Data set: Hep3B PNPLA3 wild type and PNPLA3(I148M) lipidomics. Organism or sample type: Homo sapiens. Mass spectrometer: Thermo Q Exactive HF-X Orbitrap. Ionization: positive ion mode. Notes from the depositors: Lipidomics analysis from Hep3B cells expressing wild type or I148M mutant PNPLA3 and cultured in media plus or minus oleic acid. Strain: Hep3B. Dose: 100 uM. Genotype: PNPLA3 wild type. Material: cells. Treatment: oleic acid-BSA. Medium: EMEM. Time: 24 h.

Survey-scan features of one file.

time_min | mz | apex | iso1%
22.42 | 313.321 | 2.0e6 | -
22.42 | 371.315 | 7.3e5 | -
22.42 | 424.363 | 6.4e5 | -
22.43 | 689.644 | 8.3e6 | 48
22.43 | 684.612 | 2.3e6 | -
22.43 | 668.617 | 2.1e6 | -
22.43 | 1031.973 | 1.8e6 | -
22.43 | 614.484 | 1.6e6 | -
22.43 | 1012.926 | 1.5e6 | 75
22.43 | 979.898 | 1.4e6 | 68
22.43 | 998.076 | 1.4e6 | -
22.43 | 999.095 | 9.5e5 | -
22.43 | 247.227 | 7.9e5 | -
22.43 | 247.234 | 6.6e5 | -
22.45 | 1933.807 | 3.6e6 | 150
22.45 | 214.350 | 1.1e6 | -
22.46 | 663.628 | 5.1e6 | 40
22.46 | 577.519 | 4.6e6 | 39
22.46 | 1907.789 | 3.6e6 | 143
22.46 | 983.834 | 3.3e6 | -
22.46 | 954.241 | 1.6e6 | -
22.46 | 985.841 | 1.3e6 | -
22.46 | 214.354 | 1.3e6 | -
22.46 | 1092.990 | 9.4e5 | -
22.46 | 504.041 | 9.4e5 | -
22.46 | 1006.964 | 7.5e5 | -
22.46 | 240.723 | 7.1e5 | -
22.46 | 965.032 | 6.2e5 | -
22.48 | 699.604 | 3.0e6 | -
22.48 | 971.707 | 1.3e6 | 96
22.48 | 955.230 | 1.2e6 | -
22.48 | 452.395 | 7.9e5 | -
22.49 | 1881.773 | 1.4e6 | 116
22.49 | 906.885 | 1.3e6 | 81
22.49 | 710.682 | 6.9e5 | -
22.52 | 941.851 | 6.0e6 | 69
22.52 | 992.921 | 3.7e6 | 53
22.52 | 957.825 | 1.7e6 | 59
22.52 | 551.503 | 1.5e6 | 35
22.53 | 826.743 | 1.0e6 | 61
22.56 | 1067.975 | 6.3e5 | -
22.58 | 996.932 | 7.2e5 | 76
22.59 | 1283.069 | 8.5e5 | 75
22.62 | 1058.968 | 1.5e6 | 67
22.62 | 998.893 | 7.3e5 | 94
22.64 | 1007.899 | 2.5e6 | 76
22.64 | 703.655 | 1.1e6 | 38
22.64 | 1023.872 | 8.6e5 | 69
22.64 | 603.534 | 6.3e5 | 36
22.67 | 946.916 | 3.8e6 | 71
22.67 | 750.712 | 3.1e6 | 61
22.67 | 1483.391 | 1.7e6 | 123
22.67 | 1032.952 | 1.4e6 | 80
22.68 | 981.883 | 2.6e6 | 66
22.68 | 1047.929 | 2.5e6 | 62
22.68 | 1069.988 | 1.8e6 | 83
22.68 | 1099.000 | 1.3e6 | 70
22.68 | 760.689 | 7.8e5 | -
22.68 | 1063.903 | 7.5e5 | 80
22.68 | 997.855 | 7.1e5 | -
22.70 | 1263.187 | 1.6e6 | 95
22.70 | 1068.989 | 1.0e6 | -
22.72 | 647.633 | 2.1e6 | 50
22.72 | 925.855 | 8.9e5 | 80
22.72 | 577.519 | 8.8e5 | -
22.75 | 1092.989 | 7.9e5 | 100
22.76 | 729.659 | 3.0e6 | -
22.76 | 1436.310 | 2.6e6 | 136
22.76 | 1212.990 | 1.5e6 | 88
22.76 | 1076.014 | 1.4e6 | 94
22.76 | 780.723 | 1.4e6 | 61
22.76 | 621.619 | 1.4e6 | 45
22.76 | 1414.332 | 1.1e6 | 95
22.76 | 760.676 | 9.4e5 | -
22.76 | 243.211 | 9.1e5 | -
22.76 | 257.226 | 8.2e5 | -
22.76 | 1723.623 | 6.7e5 | 124
22.78 | 894.884 | 2.3e6 | 77
22.78 | 752.713 | 6.8e5 | -
22.78 | 1066.974 | 6.7e5 | -
22.78 | 739.571 | 6.2e5 | 51
22.79 | 986.885 | 6.4e5 | -
22.81 | 1457.376 | 1.3e6 | 131
22.81 | 776.728 | 8.2e5 | 63
22.87 | 1021.913 | 7.8e6 | 72
22.87 | 1072.984 | 4.2e6 | 74
22.87 | 1037.887 | 2.5e6 | 74
22.87 | 1059.001 | 1.1e6 | 82
22.87 | 603.534 | 8.1e5 | 44
22.88 | 717.674 | 1.6e6 | 55
22.88 | 1056.990 | 9.3e5 | 101
22.88 | 1028.916 | 6.8e5 | -
22.91 | 995.898 | 8.0e6 | 64
22.91 | 1046.969 | 4.4e6 | 72
22.91 | 1011.870 | 2.5e6 | 62
22.91 | 1032.985 | 1.3e6 | 56
22.91 | 577.519 | 1.0e6 | 39
22.95 | 369.352 | 7.8e6 | 30
22.95 | 934.917 | 1.1e6 | 70
22.95 | 691.661 | 1.1e6 | 49
22.96 | 1379.329 | 1.9e6 | 123
22.98 | 969.883 | 2.9e6 | 70
22.98 | 1020.953 | 1.6e6 | 77
23.07 | 1030.975 | 2.8e6 | 71
23.12 | 1071.005 | 3.6e6 | 78
23.15 | 1004.958 | 4.0e6 | 68
23.16 | 1241.021 | 7.4e5 | 106
23.18 | 1331.251 | 2.8e6 | 96
23.21 | 778.745 | 8.3e5 | -
23.23 | 978.943 | 2.2e6 | 67
23.23 | 948.932 | 1.4e6 | 68
23.30 | 1044.990 | 7.0e6 | 67
23.35 | 1492.371 | 3.2e6 | 119
23.35 | 1104.046 | 1.9e6 | 78
23.35 | 725.688 | 1.5e6 | -
23.35 | 808.754 | 1.5e6 | 59
23.35 | 1470.396 | 1.3e6 | 104
23.35 | 757.684 | 1.3e6 | 72
23.35 | 243.211 | 9.5e5 | -
23.35 | 215.180 | 7.5e5 | -
23.35 | 773.656 | 7.5e5 | 57
23.35 | 257.226 | 7.4e5 | -
23.35 | 259.242 | 6.3e5 | -
23.35 | 287.273 | 6.3e5 | -
23.36 | 779.740 | 1.5e6 | 62
23.38 | 704.630 | 1.5e6 | -
23.38 | 1514.438 | 1.0e6 | 103
23.38 | 760.675 | 8.6e5 | -
23.39 | 1281.053 | 3.0e6 | 96
23.39 | 1513.439 | 6.9e5 | -
23.41 | 778.745 | 7.2e5 | -
23.44 | 1023.929 | 6.6e5 | 66
23.45 | 383.367 | 7.0e5 | 37
23.50 | 717.612 | 9.8e5 | -
23.51 | 992.958 | 6.3e6 | 70
23.60 | 369.352 | 3.5e6 | 27
23.60 | 1099.037 | 7.8e5 | 68
23.60 | 1435.391 | 6.1e5 | 121
23.71 | 1399.314 | 1.4e6 | 115
23.79 | 1073.021 | 1.1e6 | 84
23.89 | 1047.005 | 7.9e5 | 68
23.89 | 761.698 | 6.2e5 | 29
24.02 | 1543.485 | 6.8e6 | 118
24.02 | 780.759 | 4.1e6 | 67
24.02 | 1548.436 | 9.0e5 | 112
24.02 | 663.640 | 7.9e5 | -
24.16 | 760.689 | 9.2e5 | -
24.16 | 1020.988 | 6.2e5 | 67
24.34 | 369.351 | 6.5e6 | 28
24.34 | 1491.453 | 2.5e6 | 108
24.34 | 754.744 | 7.1e5 | 57
24.37 | 760.676 | 7.1e5 | -
24.49 | 234.097 | 1.1e6 | -
24.75 | 271.152 | 1.7e6 | -
24.78 | 369.351 | 6.8e5 | 35
25.02 | 213.087 | 1.5e6 | -
25.02 | 217.105 | 1.3e6 | -
25.02 | 707.606 | 1.2e6 | -
25.03 | 226.952 | 5.5e6 | 4
25.03 | 294.939 | 1.4e6 | -
25.03 | 362.927 | 1.2e6 | -
25.03 | 430.914 | 1.2e6 | -
25.03 | 498.902 | 6.7e5 | -
25.05 | 288.922 | 1.2e6 | -
25.05 | 272.945 | 9.5e5 | 14
25.05 | 242.926 | 8.8e5 | -
25.06 | 249.155 | 1.0e6 | 16
25.06 | 220.935 | 7.8e5 | -
25.08 | 230.124 | 1.9e6 | 12
25.14 | 205.075 | 7.2e5 | 7
25.16 | 246.101 | 3.1e6 | 10
25.16 | 760.585 | 1.6e6 | 48
25.16 | 786.601 | 8.0e5 | 49
25.17 | 227.070 | 4.5e6 | 9
25.17 | 316.002 | 7.1e5 | 11
25.29 | 208.039 | 1.9e6 | 8
26.27 | 760.585 | 1.2e6 | 46
26.51 | 760.585 | 2.5e6 | 45
26.51 | 786.601 | 1.4e6 | 52
